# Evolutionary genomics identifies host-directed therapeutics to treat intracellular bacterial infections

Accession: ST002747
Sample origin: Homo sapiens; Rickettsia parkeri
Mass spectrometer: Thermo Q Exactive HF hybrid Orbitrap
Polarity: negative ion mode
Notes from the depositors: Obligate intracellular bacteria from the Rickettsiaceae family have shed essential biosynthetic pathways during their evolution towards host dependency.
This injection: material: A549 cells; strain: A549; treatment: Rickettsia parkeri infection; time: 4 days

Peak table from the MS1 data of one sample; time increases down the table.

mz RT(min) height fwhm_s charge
670.4831 5.49 1.9e5 4 -
337.3113 5.49 1.9e5 8 -
1481.0763 5.50 3.7e5 4 -
1454.0245 5.50 2.2e5 5 1
893.6082 5.51 3.5e5 14 -
378.2759 5.51 3.3e5 22 -
534.4895 5.51 4.5e5 5 1
1534.1198 5.51 3.0e5 4 -
676.5275 5.51 2.6e5 5 -
1456.0719 5.51 2.3e5 9 1
570.4663 5.51 1.9e5 4 -
578.4979 5.51 1.9e5 5 -
876.6141 5.52 8.8e5 4 1
862.5981 5.52 6.2e5 5 -
733.5516 5.52 6.1e5 4 -
581.4989 5.52 5.7e5 5 1
1512.0476 5.52 4.3e5 4 1
598.4887 5.52 2.1e5 6 -
287.9943 5.53 2.7e5 5 -
488.3598 5.53 2.1e5 9 -
785.3546 5.53 1.9e5 3 -
652.5244 5.53 1.8e5 10 -
787.5688 5.54 9.6e5 15 -
786.3039 5.54 5.9e5 4 -
800.3195 5.54 4.7e5 4 1
1530.0889 5.54 4.6e5 4 1
836.2841 5.54 2.4e5 4 -
505.3534 5.54 2.0e5 9 -
794.6065 5.54 1.9e5 4 -
1438.0620 5.54 1.8e5 2 1
768.3574 5.54 2.4e5 3 1
1462.0319 5.55 4.9e5 3 1
798.3676 5.55 4.4e5 4 1
782.3727 5.55 3.4e5 4 -
702.3652 5.55 3.3e5 4 -
508.3763 5.55 3.1e5 22 -
1492.0750 5.55 2.9e5 3 1
793.5710 5.55 2.1e5 3 -
1504.0735 5.56 5.1e5 4 1
699.5069 5.56 4.8e5 4 -
445.3540 5.56 4.4e5 27 -
1494.0296 5.56 4.4e5 3 1
784.3529 5.56 3.4e5 4 -
850.2997 5.56 2.5e5 2 -
1444.0171 5.56 2.2e5 2 1
333.2800 5.56 2.0e5 12 -
301.7873 5.57 6.2e5 4 -
904.6087 5.57 2.1e5 4 -
267.2329 5.57 1.8e5 15 -
873.5878 5.58 1.5e6 4 1
918.6225 5.58 3.2e5 7 1
403.3066 5.58 2.9e5 31 -
233.1544 5.58 2.5e5 21 -
439.3795 5.58 2.2e5 4 -
352.2129 5.59 3.6e5 26 -
1464.0714 5.59 2.7e5 4 1
787.3069 5.59 1.9e5 8 -
1433.0795 5.59 1.8e5 2 -
836.5826 5.59 1.1e6 5 1
726.5097 5.59 5.3e5 4 1
236.1050 5.59 3.5e5 34 -
744.4566 5.59 1.9e5 15 -
585.4852 5.60 7.2e5 4 1
757.5516 5.60 7.0e5 5 1
522.4895 5.60 6.1e5 4 -
1534.1287 5.60 3.3e5 6 1
558.4662 5.60 3.2e5 4 -
566.4990 5.60 2.7e5 5 -
1494.1447 5.60 2.7e5 3 -
280.2364 5.61 2.0e5 25 -
1491.0983 5.61 1.8e5 7 -
832.5994 5.62 5.1e5 8 -
700.5294 5.62 3.2e5 4 1
735.5178 5.62 2.7e5 12 -
1546.1439 5.62 2.4e5 11 1
740.3269 5.62 1.9e5 4 -
565.4958 5.62 6.3e5 5 -
820.2889 5.62 4.4e5 4 -
489.3951 5.62 3.7e5 4 1
651.5216 5.62 3.2e5 32 -
1560.1481 5.62 3.1e5 5 1
1458.0889 5.62 2.4e5 4 -
1492.1226 5.62 2.2e5 4 -
277.2171 5.62 2.0e5 15 -
1558.1362 5.62 2.0e5 5 -
834.3049 5.63 5.0e5 4 1
269.2123 5.63 3.4e5 30 -
297.2434 5.63 3.0e5 6 -
754.3419 5.63 2.7e5 4 -
646.4823 5.63 2.4e5 2 -
465.3250 5.63 1.8e5 8 -
282.2800 5.64 6.6e5 4 1
734.5145 5.64 5.0e5 6 -
419.3896 5.64 4.8e5 6 -
298.1299 5.64 4.7e5 32 -
493.3595 5.64 4.6e5 20 -
1509.1107 5.64 2.2e5 5 1
316.1041 5.64 2.2e5 19 -
1556.1050 5.64 1.9e5 12 -
750.5362 5.65 7.1e5 4 -
